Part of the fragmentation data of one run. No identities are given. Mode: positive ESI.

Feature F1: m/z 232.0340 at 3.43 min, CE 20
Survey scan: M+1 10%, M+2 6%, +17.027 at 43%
92.0534 (21), 93.0363 (23), 108.0485 (44), 110.0637 (681), 111.0678 (27), 152.0753 (999), 153.0787 (64), 232.0326 (103)

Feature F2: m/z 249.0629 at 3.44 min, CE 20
108.0478 (37), 110.0635 (392), 111.0677 (33), 152.0750 (999), 153.0786 (81), 232.0327 (518), 233.0347 (59), 234.0282 (32)

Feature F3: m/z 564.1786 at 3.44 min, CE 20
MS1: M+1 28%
315.1422 (999), 333.1494 (610)

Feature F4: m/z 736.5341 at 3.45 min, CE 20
87.0835 (260), 89.0633 (999), 101.0627 (339), 103.0791 (785), 133.0902 (697), 147.1055 (569), 177.1164 (342), 191.1313 (368), 232.0325 (286), 249.0600 (380), 333.1493 (339)

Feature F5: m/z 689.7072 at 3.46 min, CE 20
89.0629 (999), 103.0787 (417), 133.0905 (657), 147.1058 (401), 177.1171 (283), 333.1498 (358)

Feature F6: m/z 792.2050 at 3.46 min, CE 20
87.0832 (157), 89.0633 (577), 103.0785 (413), 133.0892 (520), 145.1257 (164), 147.1055 (306), 205.1479 (180), 249.0585 (464), 266.0866 (582), 333.1487 (999), 334.1541 (337), 430.1282 (186), 497.1097 (164), 527.1200 (198)

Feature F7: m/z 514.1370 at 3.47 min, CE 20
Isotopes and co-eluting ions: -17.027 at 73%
185.1323 (495), 333.1517 (999), 464.2906 (200)

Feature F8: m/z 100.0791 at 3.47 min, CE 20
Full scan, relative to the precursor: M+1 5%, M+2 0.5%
72.0472 (17), 82.0689 (42), 100.0793 (999)

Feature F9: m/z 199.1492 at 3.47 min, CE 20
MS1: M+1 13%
100.0791 (999), 101.0825 (65)

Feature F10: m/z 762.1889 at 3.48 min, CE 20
89.0622 (469), 101.0987 (182), 103.0785 (241), 133.0894 (367), 147.1051 (204), 191.1335 (238), 232.0334 (160), 249.0590 (863), 266.0871 (999), 267.0898 (168), 400.1267 (212), 417.1502 (456), 497.1074 (865), 514.1360 (481)

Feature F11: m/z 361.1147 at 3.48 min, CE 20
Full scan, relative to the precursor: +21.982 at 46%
100.0792 (999), 155.1108 (283)

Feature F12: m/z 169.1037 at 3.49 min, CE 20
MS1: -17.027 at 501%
89.0631 (999), 133.0901 (101), 151.1012 (332)

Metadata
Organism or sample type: Homo sapiens
Mass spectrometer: Bruker Impact II QqTOF
Method: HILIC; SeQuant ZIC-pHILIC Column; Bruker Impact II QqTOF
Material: serum
Clinical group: compensated NAFLD-related cirrhosis
This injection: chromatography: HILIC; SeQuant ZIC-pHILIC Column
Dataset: Cirrhosis-related metabolomics study
Repository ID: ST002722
